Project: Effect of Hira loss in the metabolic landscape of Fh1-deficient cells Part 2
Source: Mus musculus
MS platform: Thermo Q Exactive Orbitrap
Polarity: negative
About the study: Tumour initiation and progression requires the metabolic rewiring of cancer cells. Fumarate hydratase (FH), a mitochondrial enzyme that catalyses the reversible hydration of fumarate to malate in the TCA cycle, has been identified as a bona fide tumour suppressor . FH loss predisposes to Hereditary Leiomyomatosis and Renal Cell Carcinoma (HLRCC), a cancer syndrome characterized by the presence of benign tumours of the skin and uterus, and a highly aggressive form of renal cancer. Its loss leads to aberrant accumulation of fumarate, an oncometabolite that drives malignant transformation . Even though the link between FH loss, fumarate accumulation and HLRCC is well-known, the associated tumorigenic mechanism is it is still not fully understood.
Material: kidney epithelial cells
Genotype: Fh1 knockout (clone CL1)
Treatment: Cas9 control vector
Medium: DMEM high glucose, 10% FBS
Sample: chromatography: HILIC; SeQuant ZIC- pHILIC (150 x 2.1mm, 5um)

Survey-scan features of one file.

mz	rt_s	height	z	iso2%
506.781	1092	1.7e5	-	-
664.678	1092	1.6e5	-	-
522.728	1092	1.5e5	-	-
123.981	1092	1.4e5	-	-
179.930	1092	1.4e5	-	-
680.651	1092	1.4e5	-	-
482.801	1092	1.3e5	-	-
256.864	1092	1.3e5	-	-
724.615	1092	1.3e5	-	-
140.946	1092	1.2e5	-	-
688.658	1092	1.1e5	-	-
644.695	1092	1.0e5	-	-
528.763	1092	1.0e5	-	-
341.821	1092	8.9e4	-	-
458.757	1093	8.1e5	-	-
436.774	1093	7.6e5	-	-
177.931	1093	6.5e5	-	-
374.774	1093	6.3e5	-	-
254.872	1093	6.3e5	-	-
520.756	1093	5.6e5	-	-
398.818	1093	5.3e5	-	-
496.712	1093	4.8e5	-	-
294.826	1093	4.6e5	-	-
542.739	1093	3.9e5	-	-
74.968	1093	3.6e5	-	-
196.926	1093	3.1e5	-	-
100.965	1093	3.1e5	-	-
438.772	1093	2.7e5	-	-
262.904	1093	2.5e5	-	-
114.980	1093	2.3e5	-	-
618.650	1093	2.3e5	-	-
498.711	1093	2.1e5	-	-
522.754	1093	2.1e5	-	-
474.730	1093	2.0e5	-	-
604.740	1093	2.0e5	-	-
620.713	1093	2.0e5	-	-
536.730	1093	1.9e5	-	-
536.705	1093	1.9e5	-	-
430.740	1093	1.8e5	-	-
144.954	1093	1.7e5	-	-
376.811	1093	1.6e5	-	-
596.669	1093	1.6e5	-	-
240.896	1093	1.1e5	-	-
101.960	1093	1.1e5	-	-
137.996	1093	1.1e5	-	-
99.045	1093	1.1e5	-	-
658.669	1093	1.0e5	-	-
156.913	1094	4.3e5	-	-
218.914	1094	2.3e5	-	-
376.772	1094	2.0e5	-	-
400.816	1094	1.4e5	-	-
223.889	1094	1.2e5	-	-
134.926	1094	1.2e5	-	-
174.918	1094	1.1e5	-	-
384.843	1094	1.1e5	-	-
360.862	1094	1.1e5	-	-
160.955	1094	1.0e5	-	-
190.892	1094	9.1e4	-	-
362.796	1096	1.1e5	-	-
116.965	1097	1.5e5	-	-
156.939	1098	8.5e4	-	-
116.948	1100	9.5e4	-	-
93.001	1101	2.6e5	-	-
94.981	1102	1.0e6	-	-
432.816	1106	9.2e5	-	-
73.030	1106	7.3e5	-	-
456.835	1106	6.2e5	-	-
206.950	1106	4.7e5	-	-
538.781	1106	3.7e5	-	-
472.809	1106	3.0e5	-	-
272.922	1106	2.5e5	-	-
516.799	1106	2.3e5	-	-
500.825	1106	1.9e5	-	-
312.876	1106	1.7e5	-	-
145.984	1106	1.7e5	-	-
96.988	1106	1.7e5	-	-
578.773	1106	1.7e5	-	-
434.814	1106	1.2e5	-	-
142.051	1106	1.2e5	-	-
105.936	1106	1.1e5	-	-
394.860	1106	1.0e5	-	-
554.755	1108	1.8e5	-	-
83.025	1110	8.9e4	-	-
98.025	1111	7.1e5	-	-
660.719	1111	1.1e5	-	-
424.829	1115	1.1e5	-	-
85.030	1119	4.6e5	-	-
128.035	1124	9.0e5	-	-
78.959	1125	9.9e4	-	-
240.890	1126	1.2e5	-	-
386.847	1126	1.0e5	-	-
452.820	1126	9.0e4	-	-
346.855	1128	1.1e5	-	-
280.882	1133	1.1e5	-	-
146.966	1133	1.0e5	-	-
334.897	1134	5.5e5	-	-
294.904	1134	5.5e5	-	-
268.925	1134	2.2e5	-	-
312.915	1134	1.2e5	-	-
85.030	1135	4.6e5	-	-
